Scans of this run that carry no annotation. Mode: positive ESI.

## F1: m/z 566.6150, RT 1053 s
186.0532 5
250.0910 11
250.2934 20
251.2048 9
289.0529 20
290.1219 6
299.0703 4
311.1564 5
314.1670 4
316.0558 7
317.0475 100
318.0184 22
331.0645 11
390.1388 7
407.2594 6
548.2609 8
549.2430 17
550.3444 5

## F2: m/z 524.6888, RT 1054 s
190.9995 15
212.0483 11
215.0636 71
216.1289 24
228.0195 100
229.0346 16
242.0388 16
270.0866 26
284.1047 24
327.1676 25
340.1854 13
396.2837 11
410.2595 14
424.3196 18
438.3122 16
452.3810 11
466.3484 22
467.3670 13
479.2098 11
480.2867 14
492.3268 26
493.3961 15
502.5946 10
505.3659 14
506.3929 12
507.4256 14
508.4695 40
509.3541 24

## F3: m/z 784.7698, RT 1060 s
482.1157 42
520.2768 36
543.2311 46
577.4734 100
578.4972 38
599.2515 49
599.4796 67
600.6371 36
645.8682 42
665.2548 34
693.8051 49
697.5058 73
698.3163 45
721.2839 34
722.4462 78
725.1496 47
750.4904 33
758.7623 37
764.2593 40
765.5639 56
773.6509 35
775.9581 39
778.9076 50
779.2562 83
779.6678 67
780.1796 37
781.4120 86
782.5472 35

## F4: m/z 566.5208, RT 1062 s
186.0472 5
250.2361 39
251.2004 6
288.9712 14
299.0529 9
311.1635 9
312.2820 6
316.0913 27
317.0613 100
318.0648 23
331.0371 14
332.0035 6
355.1304 6
390.2612 6
406.4337 7
480.6891 6
514.4003 7
523.9851 5
524.8643 6
526.0613 9
537.3215 6
546.5700 11
548.4523 11
549.2032 14
550.4458 9
551.5858 6
554.1715 8
558.4904 6

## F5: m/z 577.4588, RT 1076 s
239.1030 23
247.2008 28
263.0731 49
265.2361 100
266.1466 18
313.2040 16
314.3872 15
320.2255 15
337.1110 14
341.3297 30
401.4529 15
481.5805 14
490.1380 20
501.4272 14
503.5736 64
509.1421 20
536.4111 23
548.4874 19
552.3770 17
552.7461 24
558.3907 26
558.9611 13
559.4244 14
559.9502 41
561.4913 15
565.5068 16
575.2789 60
575.5250 20

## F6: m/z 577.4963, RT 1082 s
239.0430 25
263.2634 29
265.2347 100
266.2365 17
313.1961 16
321.2695 16
337.1260 14
406.3443 12
424.2457 12
441.1895 15
449.3032 14
491.1788 16
495.7693 14
503.3991 13
517.5652 19
518.8672 12
522.0219 13
534.9863 11
535.6085 31
541.6058 14
552.5309 20
556.5056 12
558.2227 13
559.5050 18
561.2424 12
569.4008 13
573.3380 14
575.3745 65

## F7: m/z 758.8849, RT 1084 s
331.3656 43
496.3855 48
502.5929 41
506.2720 43
573.4835 48
575.4590 83
604.0537 54
646.1321 44
647.1786 46
660.5551 86
694.8687 41
697.7813 46
698.3086 45
699.3726 45
711.5212 94
712.8901 46
726.4597 58
728.2846 44
732.3051 75
735.7007 42
737.2687 45
738.4005 69
739.2803 100
739.6113 45
739.9291 49
740.3464 44
742.4646 50
744.6680 92

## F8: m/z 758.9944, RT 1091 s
370.8655 21
430.0245 20
573.4207 22
575.0217 19
575.5276 100
638.0220 22
657.9304 29
658.5816 20
659.5931 21
660.5566 28
673.2405 20
673.8658 17
694.9918 18
697.5601 25
710.7459 53
711.1895 19
712.5020 56
713.5530 24
714.1356 17
716.8361 17
733.8699 20
737.5250 18
740.4668 28
740.8958 19
744.0844 18
748.2039 39
748.5897 21
750.5546 23

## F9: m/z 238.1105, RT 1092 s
190.9650 5
192.0602 4
206.0633 100
206.9963 4
207.9136 4
217.9682 18
218.9378 11
235.9234 9

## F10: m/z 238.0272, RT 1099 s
206.0724 100
207.0614 9
213.8411 10
217.9398 19
235.9678 27

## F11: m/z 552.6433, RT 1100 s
359.8972 11
361.8996 100
362.8866 13
455.2330 10
471.6944 10
473.1609 7
474.0963 10
489.6532 8
490.2116 6
490.7264 10
491.1900 13
491.9139 8
492.1708 14
492.8035 5
493.1295 16
493.3965 10
493.7260 9
494.1144 6
494.6545 8
495.1133 5
495.9056 6
522.4446 5
522.8082 6
523.0001 6
523.3683 14
523.8661 10
524.0687 8
525.2858 5

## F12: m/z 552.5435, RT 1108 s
359.9039 10
361.8826 100
362.8865 12
455.2597 7
466.2979 6
469.7042 6
473.1584 5
474.1123 5
474.4373 6
475.0832 8
490.2554 6
490.8318 5
491.2158 12
491.6565 15
491.9279 7
492.4020 19
492.8063 13
493.9789 8
494.3491 10
494.6559 5
495.1571 7
506.8581 4
520.7669 6
522.3369 7
522.7250 7
523.4002 15
523.8593 12
529.6559 5

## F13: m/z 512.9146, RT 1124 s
415.1577 43
451.2025 41
455.2104 76
455.9165 39
466.9324 55
471.0345 37
472.7152 39
474.3582 45
477.9883 38
484.6750 38
485.1086 43
486.1001 53
488.1918 39
488.6705 43
490.7281 100
491.0099 48
491.3358 39
491.9688 61
492.3290 70
493.1684 48
493.9735 63
494.7227 55
495.3901 56
495.7241 55
496.5630 43
498.5364 59
504.0674 39
510.7258 70

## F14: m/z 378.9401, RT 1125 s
158.0641 19
171.1271 19
185.0961 22
195.0849 46
197.1349 18
213.2023 18
251.1063 23
252.0948 38
253.1309 17
270.8750 26
278.9238 70
293.1808 83
304.8565 22
307.2264 23
316.8990 18
320.8266 100
321.8135 44
332.1413 41
332.7974 28
333.1745 21
333.9014 47
336.8688 23
348.9780 36
351.2428 17
357.1871 22
357.7227 27
360.3391 23
363.1799 20

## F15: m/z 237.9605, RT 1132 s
190.8926 5
192.0877 9
206.0443 100
207.1727 6
213.8422 11
217.9524 10
218.8271 5
219.0390 12
235.9415 33

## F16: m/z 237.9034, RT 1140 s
118.0446 6
159.9280 7
166.0841 4
172.8499 4
178.1156 5
190.9708 17
192.0528 10
192.9096 5
195.0891 8
199.2406 5
206.0526 100
207.0342 11
215.7969 9
216.9133 9
217.9791 28
218.8773 6
219.2163 7
220.9838 9
235.9451 30

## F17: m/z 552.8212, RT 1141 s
361.8520 100
362.7394 9
389.0501 8
464.1986 10
466.2868 13
471.6576 8
489.1903 8
491.0322 8
491.5638 11
492.0987 17
492.7113 15
493.0702 10
494.2922 16
494.5205 11
495.2568 15
497.6505 9
500.2418 9
501.7066 9
507.0258 11
507.6681 12
508.5323 12
523.2546 9
523.5410 12
524.0390 12
532.5302 10
532.9446 9
534.0984 9
546.6649 9

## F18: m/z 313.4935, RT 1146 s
121.1157 12
122.9929 5
127.0787 7
139.1088 38
145.1157 57
151.0525 14
153.1146 5
158.9593 24
188.7830 7
196.0518 9
224.0832 8
226.2408 17
238.7722 51
253.7468 26
253.9308 34
256.7122 33
257.2724 100
266.7714 11
271.8346 22
284.0534 7
287.0523 9
291.7077 6
293.8030 21
294.8029 22
295.1581 6
297.3660 23
304.0219 14
311.8176 35

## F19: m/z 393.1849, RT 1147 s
149.1714 13
150.0915 13
171.0337 6
211.2429 5
224.0612 6
227.2432 10
235.0464 9
251.0929 11
264.9593 8
266.2229 7
267.1477 20
268.1364 100
269.1757 38
274.1156 7
292.1153 5
309.2047 7
335.2029 9
338.0226 9
341.7719 5
345.9594 5
352.1393 6
365.6779 8
372.8967 5
375.2343 7
376.3141 30
377.7104 8
384.2404 4
384.9941 5

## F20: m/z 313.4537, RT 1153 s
103.1149 20
109.1143 54
111.0904 13
113.1459 20
117.1414 24
123.0930 62
125.0961 29
137.0836 23
165.2126 35
191.1783 100
225.2091 54
238.1909 18
238.9277 23
239.2493 17
257.1543 58
257.2869 12
257.8654 30
267.0841 16
271.1468 38
277.9312 28
281.0842 18
284.8083 23
286.9601 23
293.9280 18
294.1998 47
295.2094 45
295.8343 35
303.9654 24

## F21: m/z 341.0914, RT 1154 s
111.1159 54
117.1159 16
123.1623 100
135.0209 9
136.9394 16
137.1443 22
139.1512 10
141.0091 17
145.1476 46
149.1187 13
165.1465 14
172.0831 8
191.1780 23
201.0446 25
214.0218 36
247.2718 33
265.2701 24
267.1466 21
284.3033 26
285.2384 75
298.7091 10
300.1157 14
312.6780 8
313.6732 8
320.1156 16
331.7736 23
336.0843 23
338.8968 21

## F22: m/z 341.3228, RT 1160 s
103.0843 26
111.1272 30
123.1159 51
125.0844 30
129.1156 18
145.0334 78
177.0831 9
193.2094 21
195.1266 99
229.2395 14
248.1780 46
253.9280 61
265.1772 19
266.1595 23
267.2719 49
276.9908 33
279.8966 30
285.1964 100
286.2712 10
294.8294 6
311.9282 33
312.2460 24
312.7249 11
314.3019 9
315.3343 11
323.1970 31
328.3015 9
339.7087 9

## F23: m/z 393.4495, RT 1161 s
173.0529 10
184.9598 6
193.0428 12
199.0755 19
211.0847 5
223.1155 5
225.0219 6
235.1156 6
247.0218 6
249.2093 5
249.8657 6
251.2094 10
267.1189 36
268.1143 100
269.1886 39
274.0577 26
279.1583 10
283.0844 6
284.1154 6
335.1444 20
336.1156 7
348.6785 10
349.2093 6
353.1782 6
370.7092 5
375.1217 6
376.1929 12
377.3657 15

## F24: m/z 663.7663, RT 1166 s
495.2655 14
496.1830 5
551.3046 56
552.2826 28
553.2448 9
570.2100 5
607.2704 100
608.3257 31
608.9651 12
609.4056 16
640.0830 4

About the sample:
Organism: Fungi
MS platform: amaZon X
Preparation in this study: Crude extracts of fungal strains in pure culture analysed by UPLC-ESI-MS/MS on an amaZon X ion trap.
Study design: Crude extracts of many fungal strains isolated from plant root endosphere were profiled by UPLC-ESI-MS/MS for chemotaxonomy. Each run is a different strain in pure culture.
Method: UPLC-ESI-MS/MS, amaZon X
Material: crude extract of pure fungal culture
Setting: root endosphere isolate
Data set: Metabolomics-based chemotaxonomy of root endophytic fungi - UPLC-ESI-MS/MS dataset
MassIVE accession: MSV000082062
